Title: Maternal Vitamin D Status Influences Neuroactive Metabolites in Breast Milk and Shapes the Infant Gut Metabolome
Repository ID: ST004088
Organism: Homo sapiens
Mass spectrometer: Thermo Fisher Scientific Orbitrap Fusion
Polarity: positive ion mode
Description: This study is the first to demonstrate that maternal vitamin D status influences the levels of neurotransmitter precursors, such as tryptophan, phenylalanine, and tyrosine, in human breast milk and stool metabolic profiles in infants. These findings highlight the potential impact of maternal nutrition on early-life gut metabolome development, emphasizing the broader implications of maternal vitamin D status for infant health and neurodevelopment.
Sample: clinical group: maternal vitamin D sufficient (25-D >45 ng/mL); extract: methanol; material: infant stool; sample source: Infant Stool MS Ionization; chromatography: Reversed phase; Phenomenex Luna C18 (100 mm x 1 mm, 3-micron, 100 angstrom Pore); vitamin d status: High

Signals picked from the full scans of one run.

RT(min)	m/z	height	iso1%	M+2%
15.71	371.3010	3.2e4	26	-
15.72	435.3102	6.8e4	34	-
15.72	548.3036	4.6e4	39	-
15.74	274.2740	5.7e4	19	-
15.76	297.1846	2.6e4	35	-
15.76	409.2946	2.0e4	-	-
15.78	173.1648	7.0e4	10	-
15.78	304.2304	3.5e4	18	-
15.78	585.3260	3.4e4	39	-
15.79	273.1846	4.7e4	37	-
15.80	140.0528	2.2e4	-	-
15.83	387.2528	5.7e4	-	-
15.83	298.2740	2.6e4	-	-
15.86	271.1216	2.3e4	31	-
15.87	244.2634	5.0e4	-	-
15.87	466.1965	3.8e4	-	-
15.87	465.1889	4.9e4	-	-
15.87	541.3411	2.3e4	-	-
15.88	463.3050	1.9e4	-	-
15.89	317.1495	5.0e4	-	-
15.90	391.2225	3.6e4	24	-
15.90	571.3471	2.1e4	-	-
15.91	389.2069	4.1e4	-	-
15.93	455.3363	1.0e5	31	-
15.93	469.3518	9.3e4	33	-
15.93	641.3168	3.1e4	-	-
15.94	419.3153	1.2e5	27	-
15.94	486.2707	3.3e4	-	-
15.94	401.3048	3.2e4	36	-
15.95	437.3257	6.4e4	28	-
15.96	347.1965	2.0e4	-	-
15.97	485.2674	1.3e5	-	-
15.98	371.3317	5.6e4	-	-
15.98	170.1540	2.5e4	-	-
15.98	623.3053	2.3e4	40	-
15.98	465.3206	2.3e4	25	-
16.00	268.2238	1.4e5	40	-
16.00	250.1121	1.1e5	12	-
16.01	226.1801	4.2e4	15	-
16.01	264.1433	4.0e4	35	-
16.01	353.2474	2.7e4	-	-
16.02	542.2430	7.3e4	33	-
16.02	244.1907	4.0e4	19	-
16.02	545.2514	3.1e4	37	35
16.02	272.1295	1.9e4	-	-
16.02	622.2980	3.2e4	-	-
16.02	449.3258	2.1e4	-	-
16.03	264.1244	2.8e4	28	-
16.04	424.3054	4.9e4	-	-
16.05	371.3288	5.2e4	-	-
16.05	617.2262	2.2e4	39	-
16.06	117.0699	9.3e4	11	-
16.06	368.1891	5.2e4	25	-
16.07	320.1889	3.0e4	23	-
16.08	242.2478	5.8e4	-	-
16.08	464.3577	4.8e4	26	-
16.09	316.2845	2.4e4	-	-
16.10	538.3367	1.3e5	36	-
16.10	162.1026	7.5e4	12	-
16.11	369.2424	5.9e4	30	-
16.11	351.2317	2.2e4	-	-
16.12	422.2898	9.7e4	27	-
16.12	271.1216	7.0e4	29	-
16.12	263.1165	6.0e4	36	-
16.12	427.2451	4.1e4	31	-
16.12	545.2063	3.0e4	40	-
16.12	450.3209	2.9e4	-	-
16.12	263.1354	2.8e4	39	-
16.12	272.1218	2.3e4	-	-
16.13	403.0923	3.2e4	30	-
16.13	264.1142	2.4e4	-	-
16.14	371.3290	6.2e4	-	-
16.14	262.1163	2.1e4	-	-
16.16	476.3577	2.3e4	30	-
16.18	371.3318	5.1e4	-	-
16.18	369.3476	3.1e4	-	-
16.19	451.3414	3.3e4	-	-
16.19	394.3007	2.1e4	-	-
16.20	469.3519	9.7e4	33	-
16.20	570.3417	2.9e4	-	-
16.21	180.1383	2.3e4	-	-
16.21	295.2267	2.3e4	-	-
16.22	195.1380	2.7e4	-	-
16.22	284.2067	2.1e4	-	-
16.23	110.0201	4.7e4	-	-
16.23	330.2460	3.7e4	30	-
16.24	392.2793	8.8e4	24	-
16.24	645.3833	2.0e4	38	-
16.24	518.3681	1.8e4	-	-
16.24	301.0630	1.8e4	-	-
16.25	221.0743	9.8e4	13	-
16.25	425.3106	2.6e4	-	-
16.26	442.3371	1.8e4	-	-
16.29	389.2069	4.7e4	-	-
16.29	214.1802	2.6e4	-	-
16.31	217.9566	8.4e4	-	-
16.32	401.3048	5.9e4	32	-
16.32	260.7184	5.2e4	34	-
16.32	258.2791	4.2e4	17	-
16.32	466.3158	4.0e4	30	-
16.33	148.0869	3.9e4	-	-
16.33	383.2943	3.5e4	29	-
16.33	431.3152	3.0e4	34	-
16.33	454.3523	2.6e4	28	-
16.34	415.3204	4.4e4	25	-
16.34	186.1309	2.3e4	-	-
16.34	288.1530	2.1e4	-	-
16.35	117.0910	5.3e4	-	-
16.35	371.3345	3.6e4	-	-
16.36	526.3555	3.6e4	41	-
16.36	304.0617	2.7e4	-	-
16.36	211.1329	2.5e4	-	-
16.36	255.1128	2.3e4	-	-
16.36	365.2839	2.1e4	-	-
16.37	433.3309	3.4e4	-	-
16.38	450.3209	2.9e4	27	-
16.39	417.2997	4.5e4	36	-
16.39	344.3158	3.4e4	27	-
16.39	612.3731	3.2e4	37	-
16.40	298.2740	6.6e4	21	-
16.40	139.1117	3.8e4	-	-
16.41	434.1918	1.9e4	-	-
16.43	344.1889	8.8e4	21	-
16.43	435.3101	6.8e4	31	-
16.45	316.3209	2.6e4	-	-
16.46	544.2587	2.7e4	32	-
16.47	547.2670	1.9e4	36	44
16.48	426.3210	4.8e4	29	-
16.48	265.1511	2.4e4	-	-
16.49	371.3300	5.5e4	-	-
16.49	330.3001	2.2e4	-	-
16.50	522.3419	2.4e4	-	-
16.51	476.4304	2.8e4	26	-
16.52	256.2635	1.1e5	-	-
16.52	599.4507	2.6e4	46	-
16.52	191.1692	2.0e4	-	-
16.54	622.2983	2.0e4	-	-
16.55	403.2476	1.4e5	29	-
16.55	291.0889	6.1e4	11	-
16.55	208.1907	4.5e4	-	-
16.55	143.5586	4.0e4	-	-
16.55	303.1702	3.5e4	-	-
16.55	219.1240	3.3e4	24	-
16.55	165.0722	2.9e4	-	-
16.55	135.5725	2.6e4	-	-
16.55	368.2644	2.6e4	-	-
16.55	302.1624	2.5e4	-	-
16.55	373.2194	2.2e4	-	-
16.55	275.1165	2.2e4	-	-
16.55	381.3208	2.2e4	21	-
16.55	396.2953	2.1e4	-	-
16.55	257.2668	2.0e4	-	-
16.55	351.2377	4.1e4	21	-
16.55	229.1200	2.8e4	-	-
16.55	356.2616	2.3e4	-	-
16.55	283.0605	2.1e4	-	-
16.55	583.4536	2.0e4	43	-
16.56	230.0474	4.2e4	-	-
16.56	385.2371	3.8e4	31	-
16.56	210.1377	3.3e4	-	-
16.57	281.0601	3.0e4	-	-
16.57	218.1238	3.0e4	-	-
16.57	359.2581	2.5e4	25	-
16.57	272.2947	1.9e4	-	-
16.57	205.1434	1.8e4	-	-
16.58	434.2321	5.3e4	-	-
16.58	622.7747	4.6e4	83	-
16.58	144.5589	4.4e4	-	-
16.58	293.0892	3.2e4	-	-
16.58	232.0478	3.2e4	-	-
16.58	624.7736	2.4e4	50	-
16.58	237.2253	2.1e4	-	-
16.59	251.1641	3.3e4	-	-
16.62	451.3414	7.9e4	24	-
16.62	622.2731	5.8e4	-	-
16.62	371.3300	4.9e4	-	-
16.63	304.2998	2.3e4	29	-
16.64	597.4352	5.7e4	-	-
16.64	301.1545	1.9e4	-	-
16.66	614.4615	3.2e4	32	-
16.66	465.3206	3.0e4	-	-
16.66	626.3523	2.7e4	42	-
16.66	598.4385	2.2e4	-	-
16.67	243.6111	3.2e4	37	-
16.67	508.3627	2.1e4	40	-
16.68	264.1433	5.8e4	-	-
16.68	389.2528	5.8e4	19	-
16.68	244.1317	3.9e4	-	-
16.69	271.1692	5.2e4	-	-
16.69	436.2365	3.7e4	-	-
16.69	456.7494	2.0e4	-	-
16.69	214.0926	1.8e4	-	-
16.69	546.2546	1.8e4	-	-
16.70	637.3724	1.3e5	63	-
16.70	435.2391	1.1e5	-	-
16.70	543.2470	9.9e4	-	-
16.70	426.2525	7.8e4	57	-
16.70	448.3053	4.3e4	30	-
16.70	257.2223	4.1e4	21	-
16.70	453.3400	3.8e4	-	-
